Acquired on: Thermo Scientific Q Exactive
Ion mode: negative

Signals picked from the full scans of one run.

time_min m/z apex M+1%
11.39 248.072 2.9e7 -
11.39 105.038 7.9e6 -
11.39 244.094 6.7e6 -
11.39 247.069 2.3e6 -
11.39 89.043 2.0e6 -
11.44 117.019 1.6e7 9
11.44 379.146 1.6e7 -
11.46 378.149 2.8e6 -
11.51 161.046 2.1e6 -
11.64 182.010 2.5e6 8
11.81 103.004 1.1e7 -
12.28 99.006 1.8e6 3
12.36 146.966 3.1e6 -
12.45 114.936 1.9e6 -
12.47 123.902 4.8e6 -
12.47 125.900 2.7e6 -
12.61 164.039 2.5e6 -
12.66 118.051 3.8e7 5
12.66 148.053 2.9e6 -
12.74 288.120 2.1e6 13
12.74 146.046 3.9e7 -
12.74 148.053 5.5e6 -
12.74 102.056 3.4e6 -
12.74 128.035 3.1e6 9
12.75 149.056 2.5e6 -
12.76 147.049 3.7e6 -
12.76 135.021 2.9e6 -
12.76 134.018 2.1e6 -
12.77 136.024 5.2e6 -
12.78 306.077 6.7e7 11
12.78 148.053 4.6e6 -
12.79 133.014 2.0e7 -
12.80 328.059 2.7e6 11
12.89 219.563 2.2e6 21
12.90 147.030 6.7e6 -
12.93 382.551 2.1e6 24
12.94 404.044 2.6e6 12
12.99 606.074 4.3e6 18
12.99 96.960 1.7e8 0
12.99 194.927 3.2e7 0
13.01 166.015 2.2e6 -
13.06 173.009 4.8e6 11
13.06 134.895 3.9e6 -
13.09 145.062 1.4e7 7
13.09 74.025 8.9e6 2
13.09 321.088 3.3e6 12
13.09 175.025 2.7e6 7
13.12 571.068 5.9e6 11
13.12 132.030 3.0e6 10
13.15 304.115 3.2e6 11
13.20 104.035 1.9e7 -
13.26 346.056 2.1e6 12
13.37 214.049 2.9e7 5
13.37 337.083 2.5e6 10
13.40 662.102 5.5e6 24
13.40 174.088 2.1e6 7
13.43 316.117 1.4e7 11
13.43 242.080 3.1e6 7
13.46 426.023 4.4e6 10
13.49 116.929 2.2e6 -
13.51 611.146 2.3e7 25
13.51 667.065 1.7e7 28
13.51 305.069 7.3e6 27
13.51 333.029 7.1e6 23
13.51 425.081 3.3e6 15
13.51 334.026 3.0e6 29
13.51 670.063 2.2e6 -
13.51 742.069 2.1e6 26
13.51 639.105 1.9e6 51
13.55 217.003 3.5e6 6
13.58 505.988 1.1e7 11
13.60 191.020 1.9e7 12
13.60 194.030 3.0e6 -
13.63 196.895 4.7e6 -
13.63 96.999 2.9e6 -
13.66 96.961 4.4e6 -
13.68 239.077 3.8e6 10
13.68 179.056 3.0e6 6
13.74 96.970 3.5e8 0
13.74 194.946 9.7e7 0
13.74 78.959 5.6e7 -
13.74 176.936 3.7e7 0
13.74 158.925 2.0e6 -
13.77 292.924 3.2e7 0
13.77 390.901 7.1e6 -
13.77 216.928 5.8e6 -
13.77 156.991 3.0e6 -
13.77 314.906 3.0e6 -
13.77 412.882 2.3e6 -
13.77 488.877 2.2e6 -
13.80 178.973 5.6e6 3
13.80 174.947 3.7e6 -
13.86 96.939 4.6e6 -
13.94 86.000 2.1e6 -
14.03 140.012 1.8e6 -
14.45 280.036 5.2e6 5
14.54 242.080 2.5e7 7
14.54 168.043 8.9e6 4
15.77 196.895 2.5e6 -
16.48 89.024 1.8e6 -
16.82 94.981 7.0e6 -
16.87 155.002 1.3e7 -
16.89 146.966 3.5e6 -
16.89 131.083 4.8e6 5
16.90 140.963 2.6e6 -
16.93 151.061 2.5e6 -
16.95 260.976 6.1e6 -
16.96 178.973 1.2e7 -
16.96 141.071 6.2e6 -
16.96 204.971 3.2e6 4
16.99 146.966 4.0e6 -
16.99 154.062 2.2e6 -
16.99 141.082 1.9e6 -
17.00 286.974 2.5e6 6
17.00 140.953 2.3e6 -
17.01 246.981 1.0e7 6
17.01 141.070 8.2e6 -
17.01 368.977 2.5e6 -
17.01 140.963 8.4e6 -
17.02 141.082 1.9e6 -
17.03 142.996 4.4e6 -
17.04 99.006 2.1e7 -
17.04 282.958 5.7e6 -
17.05 116.973 2.5e6 -
17.05 140.963 1.1e7 -
17.08 143.991 3.7e6 -
17.08 141.080 3.3e6 -
17.08 142.996 4.5e6 -
17.08 127.001 4.1e6 -
17.09 328.984 7.9e6 -
17.09 179.038 7.8e6 -
17.09 119.017 6.9e6 -
17.10 140.953 3.9e6 5
17.10 116.972 2.6e6 -
17.10 181.009 2.7e7 -
17.10 213.086 2.1e6 -
17.11 94.981 2.0e6 -
17.12 140.963 1.3e7 5
17.12 222.913 1.9e6 -
17.13 140.952 3.9e6 -
17.13 141.073 3.3e6 -
17.13 446.964 2.7e6 15
17.14 410.987 1.0e7 -
17.14 364.961 4.3e6 -
17.14 116.973 2.7e6 -
17.16 140.954 4.2e6 -
17.17 141.070 1.5e7 -
17.17 141.081 4.5e6 -
17.17 263.013 2.9e7 -
17.19 305.194 1.8e6 7
17.20 140.952 4.7e6 -
17.20 223.127 2.3e6 5
17.21 141.082 3.9e6 -
17.22 264.016 2.1e6 -
17.27 345.016 2.9e7 -
17.27 142.996 4.5e6 -
17.28 140.953 4.8e6 -
17.28 492.990 9.9e6 -
17.28 141.072 5.8e6 -
17.28 119.017 3.4e6 -
17.28 528.967 2.2e6 -
17.30 141.070 1.6e7 -
17.30 140.966 3.9e6 -
17.30 223.124 2.5e6 5
17.30 305.190 2.0e6 -
17.31 116.972 2.8e6 -
17.34 141.081 5.1e6 -
17.35 668.977 1.8e6 -
17.36 140.963 1.8e7 -
17.36 222.914 2.9e6 5
17.36 304.854 2.6e6 8
17.36 427.019 1.5e7 -
17.36 141.072 7.2e6 -
17.36 346.019 2.6e6 -
17.37 116.972 2.9e6 -
17.38 119.017 3.2e6 -
17.39 533.992 3.3e6 -
17.41 615.995 4.0e6 -
17.42 141.070 1.7e7 5
17.42 223.126 2.8e6 5
17.42 305.193 2.6e6 6
17.43 141.080 4.7e6 -
17.44 428.023 1.9e6 -
17.44 658.000 2.2e6 -
17.45 140.963 1.7e7 -
17.45 222.914 2.8e6 -
17.46 304.854 2.5e6 -
17.46 591.025 2.4e6 -
17.46 509.022 7.4e6 -
17.47 116.973 2.7e6 -
17.50 140.964 1.5e7 5
17.53 141.070 1.7e7 5
17.54 223.126 2.9e6 5
17.54 305.193 2.6e6 6
17.56 140.954 4.5e6 -
17.57 553.011 3.3e6 -
17.57 140.966 1.9e6 -
17.57 656.997 1.2e7 -
17.57 141.079 3.9e6 -
17.57 985.008 2.5e6 -
17.58 574.994 1.3e7 -
17.59 222.914 2.9e6 5
17.61 304.853 2.6e6 -
17.61 140.963 1.7e7 4
17.63 141.082 4.6e6 -
17.64 739.000 9.7e6 -
17.64 141.080 4.8e6 -
17.65 305.193 2.7e6 10
17.66 141.070 1.7e7 5
17.66 223.126 3.0e6 5
17.68 140.966 2.9e6 -
17.71 222.914 3.0e6 -
17.71 304.853 2.7e6 6
17.72 141.017 1.3e9 -
17.72 389.031 4.9e6 -
17.72 553.037 2.3e6 -
17.73 470.033 1.4e7 -
17.73 223.126 3.0e6 -
17.73 780.001 2.1e6 50
17.74 305.193 2.8e6 6
17.74 140.952 4.5e6 -
17.75 140.966 4.8e6 -
17.77 740.003 2.2e6 -
17.78 305.023 3.0e8 9
17.78 223.020 2.8e8 7
17.78 387.026 2.0e8 11
17.78 469.029 1.0e8 -
17.78 142.020 5.7e7 19
17.78 552.036 9.3e6 -
17.78 634.039 6.2e6 -
17.78 141.081 5.2e6 -
17.78 903.005 4.5e6 30
17.78 471.034 3.6e6 -
17.78 768.021 2.4e6 -
17.78 140.963 1.7e7 -
17.78 797.042 8.3e6 30
17.78 697.999 3.0e6 -
17.78 727.019 2.7e6 26
17.81 645.016 3.1e6 -
17.81 551.032 6.1e7 -
17.81 633.036 3.4e7 -
17.81 715.039 2.0e7 23
17.81 821.003 7.1e6 -
17.81 307.028 5.0e6 -
17.81 879.044 4.1e6 -
17.81 225.024 3.5e6 -
17.81 686.018 2.9e6 -
17.82 635.041 1.9e6 -
17.83 604.014 2.3e6 -
17.84 140.952 4.8e6 -
17.86 649.010 1.0e7 19
17.86 731.013 6.0e6 24
17.86 813.015 2.8e6 35
17.86 223.127 2.6e6 -
17.86 746.986 2.6e6 -
17.86 305.195 2.4e6 7
17.86 567.006 1.7e7 15
17.86 141.071 1.6e7 5
17.86 754.974 3.5e6 20
17.86 141.079 3.4e6 -
17.86 836.977 2.5e6 29
17.87 672.971 4.2e6 22
17.88 485.003 2.4e7 13
17.88 664.984 3.8e6 22
17.89 140.954 4.4e6 -
17.89 141.082 3.9e6 -
17.89 524.995 2.5e6 14
17.89 320.997 5.1e7 8
17.89 403.000 4.0e7 11
17.89 508.964 2.9e6 -
17.90 238.994 2.1e7 7
17.90 442.993 5.5e6 -
17.90 500.977 5.3e6 14
17.90 582.980 4.6e6 -
17.90 590.968 3.9e6 17
17.90 158.989 6.0e6 -
17.91 418.974 5.8e6 12
17.91 336.971 5.2e6 10
17.91 322.995 3.0e6 -
17.91 688.945 1.9e6 -
17.91 360.990 9.1e6 10
17.91 278.986 7.9e6 7
17.91 426.961 3.0e6 -
17.92 140.965 9.6e6 -
17.92 458.966 1.8e6 11
17.92 156.991 8.2e7 5
17.92 376.964 2.2e6 12
17.92 78.959 1.8e6 -
17.93 140.963 1.1e7 -
17.94 179.038 8.0e6 4
17.94 227.101 7.0e6 9
17.94 157.994 3.6e6 -
17.94 143.991 2.3e6 -
17.95 119.017 6.2e6 4
17.95 344.958 2.9e6 -
17.95 96.970 1.4e7 -
17.95 145.098 1.2e7 8
17.95 246.981 6.5e6 -
17.95 262.955 3.3e6 5
17.95 94.981 2.7e6 -
17.95 173.104 2.0e6 -
17.95 154.062 1.8e6 -
